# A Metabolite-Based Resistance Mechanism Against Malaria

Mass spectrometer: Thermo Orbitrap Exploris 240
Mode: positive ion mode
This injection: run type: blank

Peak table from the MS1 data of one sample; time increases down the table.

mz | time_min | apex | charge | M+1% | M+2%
281.195 | 4.87 | 1.1e4 | - | - | -
316.211 | 4.87 | 1.0e4 | - | - | -
157.170 | 4.87 | 1.0e4 | - | - | -
198.160 | 4.88 | 2.7e4 | - | - | -
184.144 | 4.88 | 2.6e4 | - | - | -
156.113 | 4.88 | 2.5e4 | - | - | -
403.291 | 4.88 | 1.9e4 | - | - | -
210.135 | 4.88 | 1.8e4 | - | - | -
421.106 | 4.88 | 1.7e4 | - | - | -
196.106 | 4.88 | 1.6e4 | - | - | -
219.174 | 4.88 | 1.6e4 | - | - | -
304.175 | 4.88 | 1.3e4 | - | - | -
264.002 | 4.88 | 1.3e4 | - | - | -
196.144 | 4.88 | 1.0e4 | - | - | -
274.031 | 4.90 | 4.0e4 | - | - | -
399.124 | 4.90 | 2.3e4 | - | - | -
501.362 | 4.90 | 1.9e4 | - | - | -
232.044 | 4.90 | 1.8e4 | - | - | -
170.128 | 4.90 | 1.4e4 | - | - | -
270.154 | 4.90 | 1.3e4 | - | - | -
352.320 | 4.90 | 1.3e4 | - | - | -
420.270 | 4.90 | 1.3e4 | - | - | -
288.180 | 4.90 | 1.2e4 | - | - | -
256.227 | 4.90 | 1.2e4 | - | - | -
183.112 | 4.90 | 1.0e4 | - | - | -
297.011 | 4.90 | 9.8e3 | - | - | -
366.137 | 4.90 | 9.7e3 | - | - | -
125.097 | 4.91 | 2.7e4 | - | - | -
276.195 | 4.91 | 2.0e4 | - | - | -
276.027 | 4.91 | 1.5e4 | - | - | -
169.084 | 4.91 | 1.3e4 | - | - | -
109.076 | 4.91 | 1.2e4 | - | - | -
265.164 | 4.91 | 1.2e4 | - | - | -
437.080 | 4.91 | 1.1e4 | - | - | -
400.122 | 4.91 | 1.0e4 | - | - | -
320.206 | 4.91 | 1.0e4 | - | - | -
172.112 | 4.93 | 5.2e4 | - | - | -
155.080 | 4.93 | 3.2e4 | - | - | -
253.128 | 4.93 | 1.2e4 | - | - | -
440.357 | 4.93 | 1.0e4 | - | - | -
